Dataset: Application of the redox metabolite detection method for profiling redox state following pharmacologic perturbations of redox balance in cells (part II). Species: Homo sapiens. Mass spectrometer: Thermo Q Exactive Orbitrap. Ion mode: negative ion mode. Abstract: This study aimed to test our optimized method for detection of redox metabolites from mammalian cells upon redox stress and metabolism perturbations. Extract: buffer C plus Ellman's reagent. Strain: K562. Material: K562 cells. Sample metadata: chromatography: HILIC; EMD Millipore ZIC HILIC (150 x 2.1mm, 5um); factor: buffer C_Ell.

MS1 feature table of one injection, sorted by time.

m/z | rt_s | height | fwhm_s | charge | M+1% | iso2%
249.026 | 517 | 1.1e5 | 6 | - | - | -
435.018 | 517 | 1.0e5 | 6 | - | - | -
596.077 | 517 | 9.9e4 | 6 | - | - | -
362.994 | 517 | 9.0e4 | 6 | - | - | -
263.089 | 517 | 8.9e4 | 4 | - | - | -
340.204 | 517 | 7.4e4 | 6 | - | - | -
286.003 | 518 | 8.9e5 | 10 | - | - | -
226.985 | 519 | 7.7e5 | 17 | - | - | -
162.839 | 519 | 4.2e5 | 21 | - | - | -
74.025 | 519 | 3.1e5 | 17 | - | - | -
227.012 | 519 | 2.5e5 | 6 | - | - | -
397.080 | 519 | 2.1e5 | 11 | - | - | -
547.169 | 519 | 2.0e5 | 6 | - | - | -
323.063 | 519 | 1.6e5 | 9 | - | - | -
223.997 | 519 | 1.5e5 | 10 | - | - | -
226.904 | 519 | 1.3e5 | 7 | - | - | -
227.087 | 519 | 1.1e5 | 6 | - | - | -
277.058 | 519 | 1.1e5 | 6 | - | - | -
297.153 | 519 | 8.5e4 | 6 | - | - | -
245.959 | 519 | 7.7e4 | 9 | - | - | -
447.079 | 519 | 7.4e4 | 9 | - | - | -
343.089 | 519 | 6.7e4 | 6 | - | - | -
130.051 | 521 | 1.0e6 | 9 | - | - | -
366.110 | 521 | 1.0e6 | 25 | - | - | -
439.149 | 521 | 4.8e5 | 12 | - | - | -
195.811 | 521 | 4.7e5 | 30 | - | - | -
228.065 | 521 | 4.2e5 | 15 | - | - | -
298.115 | 521 | 2.5e5 | 12 | - | - | -
350.032 | 521 | 2.3e5 | 7 | - | - | -
134.895 | 521 | 2.1e5 | 13 | - | - | -
123.062 | 521 | 1.6e5 | 9 | - | - | -
272.944 | 521 | 1.5e5 | 5 | - | - | -
228.982 | 521 | 1.2e5 | 9 | - | - | -
364.120 | 521 | 1.1e5 | 6 | - | - | -
310.078 | 521 | 9.0e4 | 4 | - | - | -
270.946 | 521 | 8.9e4 | 10 | - | - | -
565.203 | 521 | 8.6e4 | 6 | - | - | -
239.963 | 521 | 7.3e4 | 9 | - | - | -
614.171 | 521 | 7.0e4 | 4 | - | - | -
98.025 | 521 | 6.0e4 | 17 | - | - | -
267.073 | 521 | 5.9e4 | 6 | - | - | -
411.014 | 521 | 5.9e4 | 6 | - | - | -
607.135 | 521 | 5.8e4 | 6 | - | - | -
305.052 | 522 | 2.7e5 | 14 | - | - | -
351.075 | 522 | 1.6e5 | 24 | - | - | -
481.101 | 522 | 1.2e5 | 10 | - | - | -
574.096 | 522 | 1.2e5 | 10 | 1 | 18 | -
352.029 | 522 | 1.0e5 | 11 | - | - | -
197.808 | 523 | 7.3e5 | 28 | - | - | -
368.110 | 523 | 4.9e5 | 27 | 1 | 22 | 2
199.805 | 523 | 3.1e5 | 11 | - | - | -
323.080 | 523 | 2.9e5 | 13 | - | - | -
355.052 | 523 | 2.1e5 | 17 | 1 | 27 | 27
369.122 | 523 | 1.1e5 | 9 | - | - | -
483.098 | 523 | 1.0e5 | 9 | - | - | -
355.068 | 523 | 9.2e4 | 10 | - | - | -
327.058 | 523 | 8.8e4 | 11 | - | - | -
312.172 | 523 | 8.0e4 | 6 | - | - | -
413.040 | 523 | 6.5e4 | 9 | - | - | -
680.249 | 524 | 2.2e5 | 11 | 1 | 31 | 29
288.121 | 525 | 9.0e5 | 11 | 1 | 11 | -
166.039 | 525 | 8.6e5 | 13 | - | - | -
664.120 | 525 | 6.7e5 | 13 | 1 | 24 | 4
168.036 | 525 | 3.5e5 | 13 | - | - | -
334.126 | 525 | 2.7e5 | 17 | - | - | -
194.049 | 525 | 2.0e5 | 9 | - | - | -
588.176 | 525 | 1.6e5 | 10 | 1 | 14 | -
549.175 | 525 | 1.6e5 | 12 | 1 | 11 | 30
249.109 | 525 | 1.6e5 | 12 | - | - | -
152.996 | 525 | 1.6e5 | 11 | - | - | -
328.079 | 525 | 1.4e5 | 12 | - | - | -
346.090 | 525 | 1.4e5 | 5 | - | - | -
337.042 | 525 | 1.1e5 | 13 | - | - | -
299.106 | 525 | 1.1e5 | 5 | - | - | -
612.173 | 525 | 9.6e4 | 9 | 1 | 46 | -
440.153 | 525 | 9.2e4 | 15 | - | - | -
256.050 | 525 | 8.7e4 | 13 | - | - | -
437.163 | 525 | 7.8e4 | 11 | - | - | -
692.319 | 525 | 7.8e4 | 9 | - | - | -
245.053 | 525 | 7.4e4 | 15 | - | - | -
428.111 | 525 | 7.1e4 | 9 | - | - | -
241.073 | 525 | 6.7e4 | 9 | - | - | -
354.074 | 525 | 6.6e4 | 6 | - | - | -
306.056 | 525 | 6.3e4 | 6 | - | - | -
239.140 | 525 | 5.9e4 | 6 | - | - | -
554.213 | 526 | 5.6e5 | 9 | 1 | 22 | 44
226.049 | 526 | 3.4e5 | 8 | - | - | -
411.166 | 526 | 1.1e5 | 11 | - | - | -
112.052 | 527 | 9.7e5 | 9 | - | - | -
328.117 | 527 | 7.6e5 | 11 | 1 | 11 | -
211.002 | 527 | 4.3e5 | 13 | - | - | -
115.077 | 527 | 4.1e5 | 32 | - | - | -
316.117 | 527 | 3.4e5 | 9 | 1 | 3 | -
114.056 | 527 | 3.0e5 | 34 | - | - | -
297.109 | 527 | 2.9e5 | 9 | - | - | -
140.984 | 527 | 2.2e5 | 9 | - | - | -
331.556 | 527 | 1.9e5 | 7 | - | - | -
131.059 | 527 | 1.4e5 | 13 | - | - | -
116.072 | 527 | 1.4e5 | 28 | - | - | -
423.142 | 527 | 1.4e5 | 11 | - | - | -
224.066 | 527 | 1.4e5 | 14 | - | - | -
448.124 | 527 | 1.2e5 | 13 | - | - | -
78.959 | 527 | 1.1e5 | 9 | - | - | -
302.101 | 527 | 1.0e5 | 11 | - | - | -
559.250 | 527 | 1.0e5 | 11 | - | - | -
445.124 | 527 | 9.8e4 | 5 | - | - | -
229.083 | 527 | 9.0e4 | 11 | - | - | -
230.020 | 527 | 8.9e4 | 6 | - | - | -
371.020 | 527 | 8.6e4 | 11 | - | - | -
341.073 | 527 | 6.6e4 | 13 | - | - | -
321.105 | 527 | 6.4e4 | 11 | - | - | -
319.092 | 527 | 6.4e4 | 11 | - | - | -
418.149 | 527 | 6.3e4 | 9 | - | - | -
649.307 | 527 | 6.1e4 | 6 | - | - | -
386.123 | 527 | 6.1e4 | 11 | - | - | -
397.116 | 527 | 6.1e4 | 9 | - | - | -
358.128 | 527 | 6.1e4 | 6 | - | - | -
430.113 | 527 | 6.0e4 | 6 | - | - | -
283.114 | 529 | 4.2e5 | 11 | 1 | 14 | -
690.321 | 529 | 1.3e5 | 11 | 1 | 20 | -
383.101 | 530 | 8.0e5 | 12 | 1 | 12 | -
143.108 | 530 | 6.3e5 | 45 | - | - | -
188.021 | 530 | 5.6e5 | 17 | - | - | -
436.160 | 530 | 4.1e5 | 12 | - | - | -
304.079 | 530 | 3.7e5 | 10 | 1 | 10 | -
163.074 | 530 | 3.3e5 | 24 | - | - | -
197.055 | 530 | 2.8e5 | 11 | - | - | -
307.115 | 530 | 2.6e5 | 11 | - | - | -
152.044 | 530 | 2.4e5 | 13 | - | - | -
212.066 | 530 | 2.0e5 | 13 | - | - | -
227.202 | 530 | 1.9e5 | 34 | - | - | -
261.132 | 530 | 1.7e5 | 9 | - | - | -
387.079 | 530 | 1.4e5 | 11 | - | - | -
159.066 | 530 | 1.1e5 | 19 | - | - | -
254.016 | 530 | 1.0e5 | 11 | - | - | -
224.057 | 530 | 1.0e5 | 8 | - | - | -
145.051 | 530 | 1.0e5 | 13 | - | - | -
346.128 | 530 | 1.0e5 | 13 | - | - | -
295.885 | 530 | 8.2e4 | 11 | - | - | -
164.072 | 530 | 8.0e4 | 9 | - | - | -
277.145 | 530 | 7.9e4 | 9 | - | - | -
282.252 | 530 | 7.7e4 | 13 | - | - | -
341.151 | 530 | 6.9e4 | 9 | - | - | -
304.069 | 530 | 6.5e4 | 9 | - | - | -
237.062 | 530 | 6.4e4 | 15 | - | - | -
238.128 | 530 | 6.3e4 | 15 | - | - | -
297.883 | 530 | 6.2e4 | 15 | - | - | -
374.123 | 530 | 5.9e4 | 6 | - | - | -
392.202 | 530 | 5.9e4 | 6 | - | - | -
397.090 | 531 | 5.1e5 | 11 | - | - | -
223.029 | 531 | 9.3e4 | 10 | - | - | -
357.068 | 532 | 5.4e5 | 10 | 1 | 12 | -
212.003 | 532 | 2.7e5 | 17 | - | - | -
211.083 | 532 | 2.1e5 | 19 | - | - | -
90.971 | 532 | 1.7e5 | 26 | - | - | -
190.018 | 532 | 1.7e5 | 11 | - | - | -
339.075 | 532 | 1.4e5 | 7 | - | - | -
92.048 | 532 | 1.4e5 | 11 | - | - | -
283.103 | 532 | 1.1e5 | 7 | - | - | -
387.062 | 532 | 1.0e5 | 9 | - | - | -
233.044 | 532 | 9.4e4 | 12 | - | - | -
623.727 | 532 | 9.1e4 | 6 | 2 | 53 | -
369.085 | 532 | 7.8e4 | 9 | - | - | -
167.024 | 532 | 7.7e4 | 9 | - | - | -
339.058 | 532 | 7.0e4 | 6 | - | - | -
399.084 | 532 | 6.9e4 | 11 | - | - | -
274.093 | 532 | 6.1e4 | 6 | - | - | -
352.094 | 533 | 5.8e5 | 13 | - | - | -
258.062 | 533 | 1.6e5 | 11 | - | - | -
293.037 | 534 | 1.2e5 | 9 | - | - | -
125.018 | 534 | 1.1e5 | 11 | - | - | -
378.086 | 534 | 1.1e5 | 27 | - | - | -
138.015 | 534 | 1.0e5 | 11 | - | - | -
385.117 | 534 | 9.1e4 | 6 | - | - | -
291.073 | 534 | 8.4e4 | 24 | - | - | -
181.061 | 534 | 7.7e4 | 9 | - | - | -
379.088 | 534 | 5.8e4 | 9 | - | - | -
255.992 | 535 | 6.6e5 | 15 | 1 | 13 | 2
365.053 | 535 | 2.1e5 | 14 | - | - | -
302.959 | 536 | 6.9e5 | 9 | - | - | -
394.081 | 536 | 3.5e5 | 16 | 1 | 22 | -
139.980 | 536 | 3.3e5 | 11 | - | - | -
194.046 | 536 | 2.9e5 | 11 | - | - | -
197.943 | 536 | 2.2e5 | 13 | - | - | -
396.097 | 536 | 2.0e5 | 11 | - | - | -
430.009 | 536 | 1.9e5 | 10 | - | - | -
247.059 | 536 | 1.8e5 | 11 | - | - | -
115.040 | 536 | 1.8e5 | 26 | - | - | -
81.046 | 536 | 1.7e5 | 28 | - | - | -
448.020 | 536 | 1.4e5 | 10 | - | - | -
141.017 | 536 | 1.3e5 | 17 | - | - | -
282.973 | 536 | 1.1e5 | 11 | - | - | -
86.025 | 536 | 1.0e5 | 9 | - | - | -
331.018 | 536 | 1.0e5 | 9 | - | - | -
229.083 | 536 | 1.0e5 | 7 | - | - | -
304.955 | 536 | 1.0e5 | 9 | - | - | -
155.994 | 536 | 9.7e4 | 9 | - | - | -
332.012 | 536 | 9.7e4 | 16 | - | - | -
118.023 | 536 | 9.6e4 | 17 | - | - | -
391.065 | 536 | 8.4e4 | 6 | - | - | -
